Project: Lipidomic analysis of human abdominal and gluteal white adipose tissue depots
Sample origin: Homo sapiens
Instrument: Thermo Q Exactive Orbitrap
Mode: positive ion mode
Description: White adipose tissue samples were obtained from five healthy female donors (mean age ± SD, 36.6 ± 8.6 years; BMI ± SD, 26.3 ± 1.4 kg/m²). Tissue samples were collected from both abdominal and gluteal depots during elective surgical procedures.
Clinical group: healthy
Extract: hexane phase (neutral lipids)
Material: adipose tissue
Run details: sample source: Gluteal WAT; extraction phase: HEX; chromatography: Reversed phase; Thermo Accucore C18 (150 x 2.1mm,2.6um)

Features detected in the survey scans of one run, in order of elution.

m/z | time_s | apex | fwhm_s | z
557.4454 | 201 | 4.7e4 | 67 | -
440.3180 | 201 | 3.9e4 | 59 | -
420.3329 | 203 | 7.1e5 | 557 | -
275.2585 | 203 | 4.1e5 | 13 | -
509.3891 | 203 | 4.0e5 | 554 | -
728.4881 | 203 | 2.6e5 | 11 | -
323.1856 | 203 | 1.1e5 | 11 | -
615.4873 | 203 | 1.1e5 | 141 | -
292.2850 | 203 | 8.9e4 | 11 | -
491.1129 | 203 | 7.8e4 | 221 | -
586.5421 | 203 | 5.9e4 | 165 | -
337.2742 | 203 | 4.7e4 | 160 | -
503.3783 | 203 | 4.7e4 | 32 | -
422.2907 | 203 | 4.2e4 | 22 | -
287.1489 | 203 | 3.9e4 | 29 | -
702.4950 | 206 | 1.4e6 | 13 | 1
438.3799 | 206 | 8.1e5 | 88 | 1
472.3642 | 206 | 7.5e5 | 11 | 1
315.2324 | 206 | 5.4e5 | 8 | -
267.1232 | 206 | 2.4e5 | 13 | -
658.5112 | 206 | 2.0e5 | 237 | 1
412.3060 | 206 | 1.6e5 | 11 | -
377.3269 | 206 | 1.5e5 | 187 | -
790.5896 | 206 | 9.0e4 | 184 | 1
251.1646 | 206 | 6.5e4 | 40 | -
747.5668 | 206 | 5.3e4 | 107 | -
314.3422 | 206 | 4.8e4 | 37 | -
463.0818 | 206 | 3.7e4 | 32 | -
492.8665 | 209 | 7.0e4 | 147 | -
627.5403 | 209 | 5.3e4 | 154 | -
252.2173 | 209 | 4.2e4 | 14 | -
337.2354 | 211 | 1.2e6 | 11 | -
360.3114 | 211 | 7.4e5 | 11 | -
332.2801 | 211 | 3.5e5 | 14 | -
452.3381 | 211 | 4.2e4 | 16 | -
315.2724 | 214 | 5.5e4 | 16 | -
428.3379 | 217 | 5.7e5 | 11 | -
333.3004 | 217 | 1.6e5 | 133 | -
385.3793 | 217 | 6.3e4 | 35 | -
394.3535 | 219 | 6.1e5 | 96 | 1
430.3900 | 219 | 5.8e5 | 19 | 1
637.3063 | 219 | 1.8e5 | 189 | 1
485.3612 | 219 | 1.7e5 | 13 | -
427.3579 | 219 | 9.2e4 | 11 | -
703.5407 | 219 | 6.2e4 | 141 | -
740.6401 | 219 | 5.7e4 | 162 | -
371.2801 | 219 | 5.3e4 | 173 | -
356.2897 | 222 | 5.4e4 | 176 | -
357.3118 | 225 | 3.4e5 | 13 | -
484.4172 | 225 | 1.1e5 | 13 | -
261.2219 | 225 | 5.4e4 | 27 | -
252.0506 | 225 | 5.0e4 | 38 | -
654.3332 | 227 | 7.3e5 | 133 | 1
682.3645 | 227 | 3.1e5 | 176 | -
345.2643 | 227 | 5.5e4 | 27 | -
672.5258 | 227 | 5.3e4 | 85 | -
334.3319 | 227 | 4.8e4 | 16 | -
524.3757 | 227 | 4.6e4 | 27 | -
328.3580 | 230 | 1.0e5 | 381 | -
301.2936 | 230 | 9.9e4 | 509 | -
509.8759 | 230 | 5.3e4 | 27 | -
325.2731 | 230 | 5.3e4 | 13 | -
369.2642 | 230 | 5.2e4 | 32 | -
466.3642 | 230 | 4.8e4 | 30 | -
482.8563 | 230 | 4.5e4 | 21 | -
764.6414 | 230 | 4.5e4 | 29 | -
418.3173 | 233 | 3.6e5 | 11 | -
384.3115 | 233 | 2.6e5 | 11 | -
484.4372 | 233 | 1.9e5 | 16 | -
446.3487 | 233 | 1.2e5 | 32 | -
398.4002 | 233 | 1.1e5 | 13 | -
362.2542 | 233 | 4.3e4 | 16 | -
375.3225 | 235 | 3.4e5 | 155 | 1
353.3421 | 235 | 2.3e5 | 13 | -
370.3687 | 235 | 9.5e4 | 19 | -
628.4993 | 235 | 8.9e4 | 112 | -
370.1291 | 235 | 4.3e4 | 24 | -
350.3271 | 238 | 3.0e5 | 128 | 1
305.9127 | 238 | 1.8e5 | 431 | -
453.3424 | 238 | 9.4e4 | 64 | -
304.8961 | 238 | 7.8e4 | 223 | -
408.2862 | 238 | 7.8e4 | 186 | -
256.2640 | 241 | 2.7e5 | 16 | -
298.3474 | 241 | 2.5e5 | 99 | -
584.4740 | 241 | 1.5e5 | 187 | 1
317.2692 | 243 | 2.9e5 | 11 | -
313.3664 | 243 | 1.1e5 | 522 | -
624.4592 | 243 | 7.2e4 | 24 | -
541.4514 | 243 | 7.1e4 | 115 | -
358.3686 | 246 | 5.7e5 | 85 | -
300.2903 | 246 | 5.2e5 | 514 | -
733.5197 | 246 | 8.3e4 | 99 | 2
327.2171 | 246 | 8.1e4 | 37 | -
429.2617 | 246 | 7.8e4 | 125 | -
325.2015 | 246 | 5.7e4 | 27 | -
507.1392 | 246 | 5.4e4 | 21 | -
328.0820 | 246 | 5.0e4 | 51 | -
518.3702 | 249 | 2.3e5 | 11 | -
385.2107 | 249 | 1.3e5 | 503 | -
683.3678 | 249 | 1.2e5 | 184 | -
602.4448 | 249 | 6.1e4 | 24 | -
601.5241 | 249 | 6.1e4 | 189 | -
430.3901 | 251 | 4.7e5 | 29 | 1
374.0639 | 251 | 5.5e4 | 29 | -
371.1020 | 254 | 8.7e5 | 13 | 1
399.1787 | 254 | 5.8e5 | 275 | 1
407.2843 | 254 | 4.6e5 | 349 | -
582.2087 | 254 | 3.3e5 | 13 | 1
496.4219 | 254 | 2.9e5 | 192 | 1
537.1509 | 254 | 2.6e5 | 16 | 1
355.0704 | 254 | 1.1e5 | 11 | -
395.7904 | 254 | 6.1e4 | 21 | -
431.8588 | 254 | 6.0e4 | 178 | -
342.3736 | 254 | 5.7e4 | 184 | -
359.3720 | 257 | 1.4e5 | 88 | -
466.4114 | 257 | 6.6e4 | 16 | -
338.3424 | 257 | 5.8e4 | 42 | -
503.3787 | 257 | 5.4e4 | 19 | -
452.3956 | 259 | 3.7e5 | 136 | 1
667.4801 | 259 | 2.2e5 | 101 | 2
469.8637 | 259 | 1.2e5 | 112 | -
711.5062 | 259 | 1.2e5 | 101 | 2
368.2205 | 259 | 1.2e5 | 235 | -
964.7162 | 259 | 5.5e4 | 27 | -
288.9225 | 262 | 5.4e5 | 557 | -
645.4671 | 262 | 2.9e5 | 104 | 2
689.4934 | 262 | 1.7e5 | 101 | 2
474.3070 | 262 | 1.4e5 | 173 | -
316.2851 | 262 | 5.4e4 | 19 | -
623.4540 | 265 | 3.4e5 | 99 | 2
393.2900 | 265 | 1.6e5 | 16 | -
592.4200 | 265 | 8.5e4 | 21 | -
371.2801 | 265 | 6.7e4 | 37 | -
601.4407 | 267 | 4.2e5 | 82 | 2
408.3693 | 267 | 3.9e5 | 74 | 1
504.3246 | 267 | 3.7e5 | 11 | -
391.3421 | 267 | 1.2e5 | 24 | -
282.2797 | 267 | 1.1e5 | 104 | -
385.2755 | 267 | 7.0e4 | 61 | -
400.3794 | 267 | 6.9e4 | 19 | -
415.1065 | 267 | 6.4e4 | 149 | -
436.8714 | 267 | 6.0e4 | 16 | -
369.3846 | 267 | 5.8e4 | 32 | -
294.2411 | 267 | 5.3e4 | 40 | -
652.5531 | 267 | 4.9e4 | 21 | -
579.4277 | 270 | 4.0e5 | 112 | 2
876.6631 | 270 | 1.2e5 | 91 | -
363.8711 | 270 | 6.2e4 | 202 | -
363.2934 | 273 | 2.6e5 | 112 | -
458.4213 | 273 | 1.8e5 | 16 | -
270.2797 | 273 | 1.7e5 | 50 | -
792.5651 | 273 | 8.8e4 | 77 | -
920.6897 | 273 | 8.0e4 | 104 | -
836.0895 | 273 | 7.7e4 | 45 | -
314.3422 | 273 | 5.0e4 | 29 | -
364.3427 | 275 | 4.5e5 | 13 | -
557.4145 | 275 | 3.8e5 | 112 | 2
347.3162 | 275 | 2.1e5 | 19 | -
577.7454 | 275 | 1.1e5 | 61 | -
476.3596 | 275 | 8.4e4 | 203 | -
447.8451 | 275 | 5.6e4 | 181 | -
375.8448 | 275 | 5.2e4 | 21 | -
535.4016 | 278 | 4.0e5 | 104 | 2
414.1837 | 278 | 1.1e5 | 480 | -
821.7442 | 278 | 5.1e4 | 16 | -
414.8686 | 281 | 1.0e5 | 538 | -
627.5406 | 281 | 7.8e4 | 53 | -
427.3896 | 281 | 6.8e4 | 24 | -
255.1959 | 281 | 6.8e4 | 50 | -
385.3792 | 281 | 6.5e4 | 24 | -
513.3885 | 283 | 3.6e5 | 82 | 2
303.2899 | 283 | 3.2e5 | 13 | -
491.3754 | 283 | 3.1e5 | 98 | 2
769.5481 | 283 | 3.1e5 | 85 | 1
408.3094 | 283 | 1.5e5 | 99 | -
325.2719 | 283 | 1.4e5 | 19 | -
532.3857 | 283 | 6.6e4 | 237 | -
745.5877 | 283 | 6.2e4 | 32 | -
302.2331 | 283 | 5.8e4 | 21 | -
656.5829 | 283 | 5.8e4 | 40 | -
370.1289 | 283 | 5.7e4 | 29 | -
726.6242 | 283 | 5.5e4 | 16 | -
586.5420 | 283 | 5.4e4 | 11 | -
791.5613 | 286 | 2.1e5 | 77 | 2
548.7293 | 286 | 1.3e5 | 96 | -
602.4287 | 286 | 6.4e4 | 19 | -
861.5991 | 286 | 5.5e4 | 24 | -
469.3627 | 288 | 2.1e5 | 93 | -
431.3843 | 288 | 1.0e5 | 53 | -
270.2149 | 288 | 7.3e4 | 210 | -
391.8299 | 288 | 7.0e4 | 176 | -
601.5237 | 288 | 6.2e4 | 34 | -
964.7158 | 291 | 6.8e4 | 21 | -
510.4375 | 291 | 6.7e4 | 26 | -
414.3215 | 291 | 6.5e4 | 19 | -
704.5122 | 294 | 3.6e5 | 72 | -
363.2523 | 294 | 2.1e5 | 16 | -
683.0005 | 294 | 1.5e5 | 67 | -
385.2353 | 294 | 1.1e5 | 88 | -
578.0801 | 294 | 1.0e5 | 64 | -
592.7551 | 294 | 8.3e4 | 48 | -
482.8560 | 294 | 6.8e4 | 13 | -
268.1992 | 294 | 6.4e4 | 27 | -
362.2984 | 296 | 1.0e6 | 13 | 2
723.5894 | 296 | 5.1e5 | 16 | 1
519.3745 | 296 | 4.3e5 | 16 | -
563.0700 | 296 | 1.4e5 | 83 | 3
832.6367 | 296 | 1.3e5 | 88 | -
656.5306 | 296 | 1.2e5 | 75 | -
681.4957 | 299 | 1.3e6 | 75 | -
340.2849 | 299 | 3.9e5 | 16 | -
548.3944 | 299 | 2.0e5 | 58 | -
813.5747 | 299 | 1.5e5 | 72 | 2
477.0976 | 299 | 1.0e5 | 493 | -
835.5867 | 299 | 1.0e5 | 69 | -
466.4114 | 299 | 7.4e4 | 35 | -
372.0667 | 299 | 6.6e4 | 144 | -
458.4212 | 302 | 4.5e5 | 21 | 1
533.7193 | 302 | 2.1e5 | 74 | 3
788.6107 | 302 | 1.4e5 | 88 | 1
549.0635 | 302 | 8.2e4 | 45 | -
660.4864 | 304 | 5.0e5 | 67 | -
352.2465 | 304 | 2.1e5 | 317 | -
744.5843 | 304 | 1.4e5 | 101 | -
705.0139 | 304 | 1.2e5 | 69 | -
568.4791 | 304 | 1.1e5 | 88 | -
412.4156 | 304 | 9.2e4 | 19 | -
422.3851 | 304 | 8.8e4 | 72 | -
344.2436 | 304 | 8.2e4 | 24 | -
460.2933 | 304 | 6.6e4 | 40 | -
747.5353 | 307 | 5.7e5 | 69 | 2
340.3943 | 307 | 4.8e5 | 107 | 1
770.0499 | 307 | 3.1e5 | 67 | -
519.0439 | 307 | 2.0e5 | 83 | -
395.3890 | 307 | 1.5e5 | 19 | -
424.8979 | 307 | 1.5e5 | 793 | -
1124.8269 | 307 | 1.4e5 | 69 | -
504.7027 | 307 | 1.3e5 | 83 | -
519.7126 | 307 | 1.2e5 | 64 | -
616.9613 | 310 | 2.1e5 | 67 | -
594.9480 | 310 | 1.6e5 | 67 | -
317.3054 | 310 | 1.6e5 | 32 | -
700.5576 | 310 | 1.5e5 | 53 | -
357.3006 | 310 | 7.9e4 | 13 | -
536.3888 | 310 | 7.8e4 | 19 | -
469.3938 | 310 | 7.2e4 | 32 | -
725.5218 | 312 | 8.3e5 | 72 | 2
1080.8001 | 312 | 1.8e5 | 64 | -
1168.8521 | 312 | 1.1e5 | 61 | 1
378.3584 | 312 | 1.0e5 | 104 | -
476.3075 | 312 | 8.5e4 | 93 | -
372.1668 | 312 | 7.4e4 | 195 | -
627.5404 | 312 | 6.1e4 | 24 | -
710.5938 | 312 | 5.5e4 | 24 | -
703.5090 | 315 | 1.1e6 | 75 | 2
681.9974 | 315 | 9.8e5 | 83 | 2
444.4419 | 315 | 7.0e5 | 29 | 1
371.1017 | 315 | 3.6e5 | 14 | -
656.2273 | 315 | 3.1e5 | 11 | -
1125.8300 | 315 | 1.0e5 | 61 | -
893.8008 | 315 | 7.3e4 | 184 | -
410.2759 | 315 | 6.9e4 | 16 | -
413.2955 | 315 | 6.7e4 | 16 | -
659.4826 | 318 | 1.7e6 | 80 | 2
660.9873 | 318 | 1.7e5 | 64 | -
628.4983 | 318 | 6.1e4 | 24 | -
550.4203 | 321 | 4.9e5 | 67 | -
310.3110 | 321 | 3.3e5 | 14 | -
512.4684 | 321 | 2.2e5 | 14 | -
612.5047 | 321 | 1.2e5 | 61 | -
336.1292 | 321 | 6.9e4 | 144 | -
528.4078 | 323 | 3.7e5 | 72 | -
328.3214 | 323 | 2.0e5 | 24 | -
638.9744 | 323 | 1.9e5 | 67 | -
524.4532 | 323 | 1.3e5 | 112 | -
550.9219 | 323 | 1.3e5 | 64 | -
1081.8034 | 323 | 1.3e5 | 67 | -
528.9086 | 323 | 1.1e5 | 54 | -
900.8032 | 323 | 8.0e4 | 35 | -
1037.7770 | 326 | 1.6e5 | 64 | -
538.1461 | 326 | 6.3e4 | 16 | -
955.5921 | 329 | 1.6e6 | 16 | -
505.3908 | 329 | 1.5e6 | 64 | 2
594.4466 | 329 | 5.6e5 | 67 | -
994.7530 | 329 | 7.5e4 | 32 | -
279.1596 | 331 | 1.5e6 | 43 | 1
483.3779 | 331 | 9.9e5 | 64 | 2
803.5446 | 331 | 9.0e5 | 13 | 1
454.2937 | 331 | 5.5e5 | 38 | 1
473.3250 | 331 | 1.6e5 | 13 | -
261.1490 | 331 | 1.5e5 | 32 | -
480.3697 | 331 | 1.5e5 | 24 | -
798.5917 | 331 | 1.3e5 | 11 | -
642.5334 | 331 | 7.5e4 | 80 | -
794.7236 | 331 | 7.2e4 | 274 | -
470.3505 | 331 | 7.0e4 | 16 | -
866.7805 | 331 | 7.0e4 | 24 | -
422.3272 | 334 | 9.3e5 | 32 | 1
540.4273 | 334 | 6.1e5 | 11 | -
572.4340 | 334 | 5.4e5 | 70 | -
450.3588 | 334 | 3.2e5 | 75 | 1
480.4271 | 334 | 1.9e5 | 69 | -
391.3116 | 334 | 1.8e5 | 16 | -
391.3062 | 334 | 1.8e5 | 27 | -
845.6130 | 334 | 1.2e5 | 21 | -
659.2885 | 334 | 9.8e4 | 144 | -
499.0799 | 334 | 8.7e4 | 203 | -
391.2510 | 334 | 7.2e4 | 11 | -
458.4213 | 337 | 5.6e5 | 13 | -
356.9102 | 337 | 1.8e5 | 546 | -
840.6569 | 337 | 1.5e5 | 21 | -
572.9349 | 337 | 1.5e5 | 80 | -
504.3895 | 337 | 1.4e5 | 226 | -
481.2559 | 337 | 1.1e5 | 24 | -
688.4997 | 337 | 8.7e4 | 30 | -
507.3679 | 337 | 8.0e4 | 70 | -
554.4197 | 337 | 7.9e4 | 32 | -
279.1806 | 337 | 7.7e4 | 38 | -
486.3799 | 337 | 7.6e4 | 51 | -
527.4041 | 339 | 1.8e6 | 67 | 2
554.4792 | 339 | 7.9e5 | 13 | 1
461.3644 | 339 | 5.7e5 | 57 | 2
904.6948 | 339 | 4.2e5 | 62 | 1
948.7207 | 339 | 3.0e5 | 64 | -
544.4227 | 339 | 1.0e5 | 91 | -
363.2288 | 339 | 9.4e4 | 477 | -
478.3377 | 339 | 8.0e4 | 54 | -
518.3704 | 339 | 7.4e4 | 51 | -
365.2782 | 339 | 6.8e4 | 30 | -
783.5759 | 342 | 8.8e5 | 11 | -
860.6684 | 342 | 4.9e5 | 59 | 1
301.2378 | 342 | 4.2e5 | 11 | -
430.3900 | 342 | 4.0e5 | 13 | -
1036.7737 | 342 | 2.6e5 | 62 | -
436.4002 | 342 | 2.0e5 | 30 | -
474.3800 | 342 | 1.9e5 | 160 | -
483.8435 | 342 | 1.1e5 | 48 | -
832.6348 | 342 | 7.0e4 | 16 | -
451.3194 | 345 | 5.2e5 | 11 | -
992.7471 | 345 | 2.9e5 | 62 | 1
473.3014 | 345 | 2.7e5 | 11 | -
441.8883 | 345 | 1.1e5 | 477 | -
408.2861 | 345 | 7.1e4 | 40 | -
655.5718 | 345 | 6.2e4 | 43 | -
816.6421 | 347 | 5.5e5 | 59 | 1
949.7241 | 347 | 1.9e5 | 64 | -
405.3010 | 347 | 1.1e5 | 40 | -
373.9004 | 347 | 1.1e5 | 405 | -
642.4720 | 347 | 8.1e4 | 272 | -
308.2802 | 347 | 6.9e4 | 35 | -
829.6178 | 350 | 2.9e5 | 22 | 1
824.6625 | 350 | 2.7e5 | 22 | 1
484.3810 | 350 | 2.3e5 | 54 | -
392.3741 | 350 | 2.2e5 | 19 | -
298.3110 | 350 | 1.9e5 | 24 | -
375.3475 | 350 | 1.3e5 | 38 | -
427.2830 | 350 | 1.0e5 | 30 | -
772.6159 | 353 | 4.9e5 | 59 | 1
481.2852 | 353 | 4.8e5 | 59 | -
932.6270 | 353 | 4.7e5 | 8 | 1
372.1367 | 353 | 1.2e5 | 482 | -
478.1791 | 355 | 5.8e5 | 13 | 1
490.3464 | 355 | 1.1e5 | 51 | -
852.7975 | 355 | 9.0e4 | 506 | -
506.3691 | 355 | 8.3e4 | 38 | -
728.5893 | 358 | 4.9e5 | 56 | 1
386.4000 | 358 | 1.3e5 | 72 | -
269.1754 | 358 | 6.3e4 | 32 | -
281.2117 | 358 | 6.0e4 | 24 | -
476.3300 | 361 | 1.4e6 | 62 | 1
459.3032 | 361 | 9.1e5 | 62 | 1
338.3422 | 361 | 8.9e5 | 11 | -
684.5629 | 361 | 4.4e5 | 54 | 1
331.3211 | 361 | 1.5e5 | 11 | -
395.2888 | 361 | 1.2e5 | 146 | -
519.3600 | 361 | 1.2e5 | 54 | -
538.1461 | 364 | 4.1e5 | 19 | 1
482.2887 | 364 | 1.4e5 | 54 | -
341.2329 | 364 | 7.1e4 | 38 | -
652.5533 | 364 | 5.7e4 | 16 | -
504.3613 | 366 | 1.2e6 | 59 | 1
497.2592 | 366 | 1.9e5 | 32 | -
514.8783 | 366 | 7.1e4 | 27 | -
454.8663 | 366 | 6.8e4 | 51 | -
640.5367 | 369 | 3.9e5 | 54 | 1
251.0006 | 369 | 6.6e4 | 35 | -
372.0667 | 369 | 6.3e4 | 32 | -
257.1374 | 369 | 5.9e4 | 29 | -
457.2725 | 372 | 5.5e5 | 51 | 1
437.4363 | 372 | 9.1e4 | 16 | -
454.4628 | 372 | 8.6e4 | 21 | -
476.3544 | 374 | 3.5e5 | 13 | -
376.3151 | 377 | 7.7e5 | 13 | 2
751.6215 | 377 | 3.5e5 | 24 | -
354.3010 | 377 | 3.0e5 | 13 | 2
580.4173 | 377 | 8.6e4 | 32 | -
322.1867 | 377 | 7.4e4 | 51 | -
801.5540 | 380 | 4.2e5 | 11 | -
596.5109 | 380 | 3.7e5 | 53 | 1
822.4836 | 380 | 2.9e5 | 11 | -
